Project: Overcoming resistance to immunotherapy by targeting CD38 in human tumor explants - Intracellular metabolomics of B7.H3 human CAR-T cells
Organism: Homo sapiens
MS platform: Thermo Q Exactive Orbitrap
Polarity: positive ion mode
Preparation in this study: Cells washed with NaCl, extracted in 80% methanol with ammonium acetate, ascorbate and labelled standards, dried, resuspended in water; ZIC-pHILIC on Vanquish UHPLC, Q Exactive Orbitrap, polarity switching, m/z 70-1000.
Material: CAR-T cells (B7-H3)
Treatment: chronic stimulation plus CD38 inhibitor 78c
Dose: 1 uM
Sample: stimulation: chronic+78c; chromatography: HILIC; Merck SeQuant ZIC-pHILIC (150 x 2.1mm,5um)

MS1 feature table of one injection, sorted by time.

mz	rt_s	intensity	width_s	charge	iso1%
295.033	448	2.7e5	13	-	-
184.061	450	2.2e6	15	1	10
269.074	450	8.5e5	12	-	-
142.134	450	4.3e5	49	-	-
193.061	450	2.7e5	16	-	-
202.071	451	1.2e6	17	-	-
172.108	451	5.9e5	15	-	-
256.071	451	4.6e5	8	-	-
148.087	452	1.3e6	16	-	-
150.103	452	9.0e5	14	-	-
112.112	452	4.2e5	203	-	-
113.035	452	4.2e5	10	-	-
164.082	452	3.7e5	32	-	-
307.040	452	2.9e5	10	-	-
174.149	452	2.8e5	68	-	-
151.050	452	2.5e5	10	-	-
124.087	453	2.0e6	73	-	-
322.103	453	1.6e6	22	1	26
382.134	453	7.2e5	23	-	-
256.204	453	6.4e5	12	-	-
192.087	453	5.9e5	16	-	-
366.054	453	4.3e5	22	-	-
153.090	453	3.0e5	16	-	-
246.061	454	5.7e5	15	-	-
138.103	454	3.6e5	13	-	-
107.061	454	3.5e5	19	-	-
389.032	454	2.5e5	26	-	-
279.071	454	2.5e5	22	-	-
367.050	455	1.3e6	23	-	-
123.079	455	1.1e6	19	-	-
289.073	455	7.9e5	17	-	-
167.105	455	6.4e5	14	-	-
119.049	455	5.7e5	12	-	-
122.072	455	5.6e5	20	-	-
236.072	455	5.3e5	13	-	-
191.111	455	5.1e5	16	-	-
101.069	455	4.5e5	12	-	-
349.039	455	3.2e5	20	-	-
209.045	455	2.7e5	24	-	-
99.055	455	2.7e5	90	-	-
